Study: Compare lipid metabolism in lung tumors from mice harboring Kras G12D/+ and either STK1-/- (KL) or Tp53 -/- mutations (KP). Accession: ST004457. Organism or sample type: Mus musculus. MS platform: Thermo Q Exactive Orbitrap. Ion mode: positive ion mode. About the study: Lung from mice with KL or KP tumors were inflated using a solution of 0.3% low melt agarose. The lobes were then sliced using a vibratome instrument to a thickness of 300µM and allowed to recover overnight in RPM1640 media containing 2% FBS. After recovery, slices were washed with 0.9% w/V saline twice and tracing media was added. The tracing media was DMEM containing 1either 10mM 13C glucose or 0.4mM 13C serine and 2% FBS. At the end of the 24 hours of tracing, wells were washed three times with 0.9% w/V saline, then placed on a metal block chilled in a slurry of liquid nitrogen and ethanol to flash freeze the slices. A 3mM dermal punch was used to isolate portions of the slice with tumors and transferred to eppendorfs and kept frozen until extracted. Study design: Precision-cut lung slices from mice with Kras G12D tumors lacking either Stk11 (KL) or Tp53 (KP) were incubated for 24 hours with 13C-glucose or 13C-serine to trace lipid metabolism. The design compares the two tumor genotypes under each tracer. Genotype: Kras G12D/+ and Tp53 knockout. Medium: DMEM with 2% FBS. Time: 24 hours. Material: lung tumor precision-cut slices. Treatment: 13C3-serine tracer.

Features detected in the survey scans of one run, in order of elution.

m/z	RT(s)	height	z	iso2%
808.739	784	1.9e6	1	-
927.795	784	1.7e6	-	-
710.629	784	6.6e5	-	-
875.710	784	6.3e5	-	-
979.851	784	6.3e5	-	-
626.522	784	6.3e5	-	-
864.707	784	3.5e6	1	-
756.591	785	4.9e6	-	-
804.591	785	3.5e6	1	-
848.652	785	2.8e6	1	-
742.574	785	1.8e6	-	-
813.547	785	1.7e6	-	-
945.712	785	1.3e6	-	-
792.589	785	1.3e6	-	-
878.683	785	1.1e6	-	-
965.801	785	9.9e5	1	-
868.723	785	9.8e5	-	-
929.738	785	3.7e6	-	-
689.644	785	1.9e6	1	-
788.544	785	1.4e6	-	-
639.495	786	6.9e6	1	9
748.611	786	5.8e6	-	-
932.844	786	1.5e6	-	-
976.805	786	1.3e6	-	-
640.602	786	9.3e5	-	-
655.469	786	8.9e5	1	-
602.512	786	8.6e5	-	-
810.681	787	4.9e6	-	-
757.594	787	2.7e6	1	-
811.748	787	1.5e6	-	-
975.742	787	9.3e5	-	-
934.821	787	7.4e5	-	-
928.734	787	5.8e6	-	-
782.596	787	3.1e6	1	-
648.628	787	7.3e5	-	-
690.514	787	6.6e5	-	-
572.525	788	2.7e6	1	-
944.709	788	2.0e6	-	-
840.574	788	9.9e5	1	-
592.530	788	7.6e5	-	-
886.629	788	6.8e5	-	-
537.487	788	5.3e6	1	-
666.579	788	4.3e6	1	-
768.589	788	3.4e6	1	-
791.695	788	3.1e6	-	-
631.470	788	2.3e6	1	-
941.698	788	1.5e6	-	-
948.734	788	1.5e6	1	61
930.742	788	1.2e6	-	-
793.570	788	1.2e6	-	-
978.750	788	8.8e5	-	-
878.719	788	7.3e5	-	-
649.632	788	6.5e5	-	-
874.767	789	7.3e6	-	-
925.725	789	5.3e6	1	26
975.802	789	4.6e6	-	-
798.601	789	4.5e6	1	-
667.529	789	2.8e6	1	-
649.518	789	1.1e6	1	-
694.598	789	9.5e5	-	-
1193.824	789	8.9e5	-	-
829.678	789	7.1e5	-	-
897.641	789	6.4e5	-	-
899.655	789	6.2e5	-	-
706.575	789	3.1e6	1	-
857.710	789	2.4e6	1	-
689.511	789	1.5e6	-	-
854.706	789	1.4e6	-	-
821.650	789	1.2e6	-	-
810.637	789	9.5e5	-	-
791.562	790	4.0e6	-	-
845.608	790	6.4e5	-	-
790.692	790	6.0e6	-	-
1122.773	790	1.6e6	-	-
992.760	790	6.2e5	-	-
1177.829	791	1.2e6	-	-
567.573	791	1.1e6	-	-
942.703	791	1.0e6	-	-
864.838	791	7.4e5	1	-
518.369	791	7.3e5	-	-
757.555	791	6.9e5	-	-
1460.143	791	1.0e6	-	-
1543.250	791	7.4e5	1	-
817.696	792	6.0e6	1	-
872.616	792	1.8e6	1	31
974.751	792	1.5e6	1	60
1123.776	792	1.1e6	-	-
860.805	792	9.9e5	-	-
962.792	792	7.3e5	1	-
878.663	792	6.5e5	-	-
914.664	792	4.9e6	1	-
827.691	792	1.7e6	-	-
589.555	792	1.5e6	-	-
803.576	792	1.1e6	-	-
910.690	792	7.9e5	-	-
764.676	793	1.7e6	-	-
960.734	793	1.3e6	1	-
781.629	793	7.7e5	-	-
1594.267	793	6.2e5	-	-
834.753	793	1.1e6	1	-
